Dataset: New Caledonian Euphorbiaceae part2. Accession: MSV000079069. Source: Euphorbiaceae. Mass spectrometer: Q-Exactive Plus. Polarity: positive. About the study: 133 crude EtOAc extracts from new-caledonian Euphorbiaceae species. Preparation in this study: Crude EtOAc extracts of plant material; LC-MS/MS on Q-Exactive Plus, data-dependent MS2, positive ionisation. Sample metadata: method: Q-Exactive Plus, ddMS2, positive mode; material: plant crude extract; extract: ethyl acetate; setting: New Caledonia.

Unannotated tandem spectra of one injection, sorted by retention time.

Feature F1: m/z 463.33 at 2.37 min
(64.0293,15),
(96.0810,11),
(114.0915,99),
(115.0949,8),
(209.1646,16),
(228.1591,15),
(286.0470,8),
(301.0702,221),
(302.0734,23),
(463.3249,999)

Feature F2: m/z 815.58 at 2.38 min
(64.1838,28),
(64.1876,33),
(82.0893,6),
(815.5797,999)

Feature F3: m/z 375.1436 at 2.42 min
(64.0510,80),
(81.0340,999),
(95.0495,255),
(105.0701,70),
(107.0857,144),
(135.0804,98),
(145.1012,239),
(163.1116,73),
(173.0960,121),
(263.0912,197)

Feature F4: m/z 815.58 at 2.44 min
(116.9636,7),
(248.8105,7),
(287.1325,7),
(358.3389,8),
(466.9818,7),
(526.1405,7),
(541.2148,8),
(785.4146,8),
(815.5804,999)

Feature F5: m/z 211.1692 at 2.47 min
(95.0858,437),
(109.1013,777),
(111.0804,267),
(119.0855,290),
(121.1011,266),
(123.0804,394),
(133.1010,369),
(135.1166,568),
(137.0959,999),
(175.1479,455)

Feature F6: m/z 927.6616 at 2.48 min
(927.6608,999)

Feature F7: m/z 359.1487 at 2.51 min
(81.0340,798),
(95.0495,244),
(107.0859,999),
(109.0651,124),
(114.0916,269),
(121.0649,327),
(153.0910,404),
(157.1015,134),
(175.1117,657),
(201.1276,125)

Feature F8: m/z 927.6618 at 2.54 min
(64.3915,13),
(64.3952,24),
(927.6605,999)

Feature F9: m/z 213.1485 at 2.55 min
(55.0549,194),
(67.0548,213),
(71.0497,638),
(83.0859,306),
(88.0760,243),
(97.0650,999),
(97.1014,691),
(125.0961,494),
(195.1378,270),
(213.1475,411)

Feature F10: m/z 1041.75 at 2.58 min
(1040.7454,821),
(1041.7478,999)

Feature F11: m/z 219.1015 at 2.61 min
(131.0854,311),
(134.9561,200),
(141.0698,180),
(157.0647,200),
(159.0065,245),
(159.0802,288),
(174.0674,489),
(189.0907,999),
(201.0909,381),
(219.1010,487)

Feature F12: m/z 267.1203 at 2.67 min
(63.8844,305),
(79.0214,28),
(95.0857,27),
(144.9468,113),
(193.0840,101),
(209.0782,626),
(235.0930,32),
(245.0465,32),
(249.1093,195),
(267.1197,999)

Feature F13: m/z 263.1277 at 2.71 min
(131.0856,185),
(145.1012,136),
(157.1012,269),
(158.1089,160),
(159.1169,465),
(173.1325,278),
(185.0962,999),
(203.1067,286),
(217.1221,533),
(231.1015,304)

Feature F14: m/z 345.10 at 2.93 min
(256.0728,34),
(284.0677,340),
(299.0547,247),
(300.0605,34),
(301.0705,46),
(312.0624,62),
(315.0497,200),
(329.0656,112),
(330.0723,55),
(345.0967,999)

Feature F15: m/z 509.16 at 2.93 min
(114.0915,33),
(284.0672,30),
(285.0708,50),
(300.0585,47),
(316.0525,39),
(330.0685,25),
(345.0966,393),
(346.1001,999),
(347.1024,344),
(348.1063,26)

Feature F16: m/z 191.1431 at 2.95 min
(71.0497,283),
(107.0858,606),
(109.1014,714),
(121.1012,531),
(131.0856,438),
(133.1011,322),
(135.0804,386),
(147.1167,245),
(173.1324,546),
(191.1429,999)

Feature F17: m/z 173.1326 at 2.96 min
(97.0287,23),
(105.0702,28),
(117.0699,22),
(119.0857,44),
(131.0855,577),
(132.0888,36),
(144.0936,27),
(145.1011,185),
(158.1089,159),
(173.1323,999)

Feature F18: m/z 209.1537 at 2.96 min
(107.0858,144),
(109.0650,999),
(123.0805,140),
(135.0804,250),
(149.1324,135),
(151.1116,492),
(173.1323,129),
(191.1428,471),
(203.9381,235),
(209.1533,192)

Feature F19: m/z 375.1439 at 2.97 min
(81.0339,999),
(95.0495,271),
(107.0857,132),
(119.0856,76),
(131.0857,82),
(135.0804,91),
(145.1010,261),
(163.1116,106),
(173.0960,128),
(263.0909,233)

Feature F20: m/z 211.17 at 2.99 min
(69.0704,179),
(81.0704,250),
(95.0859,364),
(107.0858,159),
(109.0649,187),
(109.1014,999),
(119.0855,190),
(133.1014,201),
(135.1169,673),
(137.0962,177)

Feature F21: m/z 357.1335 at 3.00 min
(63.8858,247),
(81.0340,999),
(93.0339,178),
(121.0288,160),
(133.0648,176),
(265.1223,173),
(267.1376,244),
(282.1249,185),
(311.1273,208),
(357.1332,636)

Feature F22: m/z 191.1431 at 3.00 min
(105.0702,194),
(107.0858,327),
(109.1014,536),
(121.1014,275),
(131.0856,349),
(133.1012,205),
(135.0805,449),
(145.1013,243),
(173.1325,485),
(191.1429,999)

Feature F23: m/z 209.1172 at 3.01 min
(67.0548,335),
(79.0547,490),
(81.0703,417),
(93.0703,811),
(95.0859,999),
(107.0858,715),
(135.1168,766),
(145.1010,586),
(163.1118,460),
(203.9383,616)

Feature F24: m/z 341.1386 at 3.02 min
(114.0915,353),
(137.0596,999),
(175.0757,195),
(187.0756,322),
(189.0910,156),
(239.0697,240),
(263.1060,280),
(270.0878,295),
(271.0953,392),
(291.1011,705)

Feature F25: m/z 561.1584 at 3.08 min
(114.0912,212),
(159.0051,108),
(317.0842,999),
(321.0575,215),
(370.8672,54),
(394.7593,49),
(453.0979,209)

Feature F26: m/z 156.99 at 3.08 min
(74.9380,143),
(78.9974,171),
(92.9483,49),
(97.0078,303),
(106.9921,907),
(115.9641,441),
(116.0052,49),
(125.0024,999),
(126.9552,64),
(133.9745,75)

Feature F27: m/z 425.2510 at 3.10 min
(61.0109,50),
(114.0911,221),
(363.3607,60),
(366.9094,64),
(415.1609,62),
(425.2519,999)

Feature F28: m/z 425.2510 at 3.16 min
(114.0913,330),
(179.9662,41),
(258.2637,44),
(346.8934,49),
(393.1506,45),
(413.1633,48),
(425.2526,999)

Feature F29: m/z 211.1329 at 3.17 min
(67.0548,457),
(81.0703,999),
(91.0545,400),
(105.0701,522),
(119.0856,628),
(121.1012,347),
(123.1168,532),
(147.1167,982),
(157.1010,392),
(175.1114,311)

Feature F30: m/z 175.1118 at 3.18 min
(105.0701,100),
(106.9924,72),
(119.0857,168),
(133.1011,146),
(134.9552,74),
(147.0802,72),
(147.1168,90),
(157.1012,126),
(160.0880,72),
(175.1116,999)

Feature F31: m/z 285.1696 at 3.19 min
(57.0342,274),
(67.0548,277),
(69.0704,215),
(81.0703,999),
(95.0858,210),
(105.0701,406),
(119.0856,340),
(121.1013,284),
(123.1168,438),
(147.1167,938)

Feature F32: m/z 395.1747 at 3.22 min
(96.0811,26),
(98.0967,999),
(99.0998,35),
(182.1537,149),
(294.0895,22),
(311.1166,496),
(312.1195,47),
(395.1718,24)

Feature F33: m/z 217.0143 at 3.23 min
(61.0112,118),
(133.1014,26),
(139.0002,76),
(157.0108,999),
(157.1008,135),
(159.1167,37),
(161.0959,63),
(171.1166,36),
(174.9850,34),
(217.0141,34)

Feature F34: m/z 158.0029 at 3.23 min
(55.9350,251),
(78.9974,197),
(97.0078,304),
(106.9921,999),
(115.9641,112),
(117.9595,62),
(125.0025,980),
(128.9507,330),
(135.9452,153),
(146.9611,81)

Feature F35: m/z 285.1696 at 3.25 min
(57.0342,278),
(67.0548,259),
(81.0703,999),
(95.0858,277),
(105.0700,393),
(107.0856,259),
(119.0854,381),
(121.1012,282),
(123.1167,477),
(147.1166,966)

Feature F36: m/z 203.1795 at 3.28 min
(81.0702,415),
(84.9601,493),
(95.0858,498),
(105.0701,592),
(109.1013,466),
(119.0856,484),
(133.1011,569),
(147.1166,983),
(161.1323,355),
(203.1791,999)

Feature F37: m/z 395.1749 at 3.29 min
(57.0704,26),
(65.0717,35),
(98.0967,999),
(99.1000,31),
(182.1536,161),
(294.0907,22),
(311.1166,503),
(312.1184,48),
(395.1729,20)

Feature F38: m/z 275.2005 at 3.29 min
(81.0703,412),
(91.0545,395),
(93.0702,393),
(95.0859,356),
(105.0700,772),
(107.0857,354),
(119.0855,662),
(133.1010,999),
(147.1165,666),
(275.1999,904)

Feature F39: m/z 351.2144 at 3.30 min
(64.9639,207),
(64.9674,210),
(69.0704,90),
(79.0217,139),
(114.0913,116),
(180.1384,144),
(253.1279,85),
(273.9250,139),
(319.1885,129),
(351.2141,999)

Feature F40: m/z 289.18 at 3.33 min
(93.0703,608),
(95.0859,404),
(99.0808,999),
(105.0702,418),
(119.0858,571),
(121.1014,490),
(133.1013,562),
(145.1012,423),
(159.1168,793),
(289.1795,546)

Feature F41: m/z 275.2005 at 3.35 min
(81.0703,427),
(91.0546,408),
(93.0702,393),
(95.0859,292),
(105.0702,654),
(107.0858,352),
(119.0857,719),
(133.1012,999),
(147.1167,604),
(275.2002,776)

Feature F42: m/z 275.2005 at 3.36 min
(67.0548,377),
(81.0704,542),
(91.0546,518),
(93.0702,471),
(105.0701,726),
(107.0857,399),
(119.0856,821),
(133.1011,999),
(147.1167,680),
(275.2003,639)

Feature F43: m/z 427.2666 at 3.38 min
(79.0216,50),
(114.0913,652),
(121.0283,62),
(228.1589,67),
(427.2666,999)

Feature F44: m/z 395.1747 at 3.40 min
(65.9367,30),
(93.0701,32),
(96.0808,28),
(98.0967,999),
(160.0753,49),
(182.1535,165),
(252.1365,31),
(311.1165,515),
(312.1194,31),
(378.2400,46)

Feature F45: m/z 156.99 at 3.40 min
(53.9397,44),
(74.9380,180),
(78.9974,169),
(92.9483,50),
(97.0078,304),
(106.9921,920),
(115.9641,571),
(125.0025,999),
(126.9554,57),
(133.9745,96)

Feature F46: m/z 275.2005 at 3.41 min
(81.0703,465),
(91.0546,420),
(93.0702,387),
(105.0700,855),
(107.0858,370),
(119.0856,862),
(133.1011,936),
(145.1012,387),
(147.1167,790),
(275.1996,999)

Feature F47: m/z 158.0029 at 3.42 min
(55.9351,244),
(78.9975,199),
(97.0079,287),
(106.9921,970),
(115.9641,119),
(117.9595,68),
(125.0025,999),
(128.9507,309),
(135.9452,141),
(146.9611,77)

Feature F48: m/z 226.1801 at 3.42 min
(57.0706,286),
(69.0704,401),
(81.0703,666),
(83.0859,784),
(95.0858,599),
(97.1014,505),
(107.0857,419),
(121.1012,388),
(163.1480,541),
(180.1744,999)

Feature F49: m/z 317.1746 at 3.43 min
(81.0703,258),
(93.0701,226),
(95.0858,271),
(105.0700,433),
(107.0856,369),
(109.0649,378),
(145.1010,314),
(147.1166,819),
(165.0910,999),
(166.0978,317)

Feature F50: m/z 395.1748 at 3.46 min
(63.9952,147),
(96.0810,32),
(98.0966,999),
(182.1536,176),
(311.1166,489),
(312.1191,37)

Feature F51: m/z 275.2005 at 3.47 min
(63.9499,799),
(81.0704,590),
(91.0545,452),
(95.0856,396),
(105.0702,751),
(107.0856,362),
(119.0856,726),
(133.1009,787),
(147.1166,999),
(275.2005,932)

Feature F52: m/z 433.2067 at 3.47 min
(55.0549,68),
(83.0495,106),
(101.0598,31),
(111.0442,228),
(127.0753,68),
(129.0546,41),
(155.0700,999),
(156.0734,49),
(173.0806,182),
(217.1066,78)

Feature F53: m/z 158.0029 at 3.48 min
(55.9351,229),
(78.9975,186),
(97.0079,312),
(106.9922,999),
(115.9642,114),
(117.9596,69),
(125.0025,999),
(128.9507,303),
(135.9452,144),
(146.9612,88)

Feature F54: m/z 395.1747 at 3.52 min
(57.0705,20),
(98.0967,999),
(182.1537,173),
(311.1167,483),
(312.1193,43)

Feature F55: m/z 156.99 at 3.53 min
(53.9397,44),
(74.9380,192),
(78.9975,183),
(92.9484,60),
(97.0079,310),
(106.9921,927),
(115.9641,604),
(125.0025,999),
(126.9553,54),
(133.9745,99)

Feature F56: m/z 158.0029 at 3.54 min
(55.9350,216),
(78.9974,192),
(97.0078,298),
(106.9921,986),
(115.9642,129),
(117.9595,69),
(125.0025,999),
(128.9507,298),
(135.9452,149),
(146.9611,85)

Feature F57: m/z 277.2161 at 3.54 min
(67.0548,587),
(79.0547,543),
(81.0703,668),
(93.0702,999),
(95.0858,581),
(107.0857,681),
(109.1016,387),
(121.1012,509),
(135.1167,555),
(277.2151,537)

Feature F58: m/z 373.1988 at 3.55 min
(69.0707,20),
(89.0826,19),
(114.0917,20),
(294.9547,333),
(295.9563,32),
(313.1417,39),
(373.1974,999)

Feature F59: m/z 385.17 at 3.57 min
(177.0543,272),
(201.0366,163),
(229.0518,511),
(241.0520,153),
(245.0468,581),
(257.0831,235),
(265.0521,162),
(267.0672,999),
(285.0784,435),
(349.1452,319)

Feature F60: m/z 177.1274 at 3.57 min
(79.0547,117),
(81.0704,173),
(93.0703,235),
(107.0859,115),
(117.0700,127),
(131.0855,143),
(133.1012,225),
(149.1324,121),
(159.1167,320),
(177.1273,999)
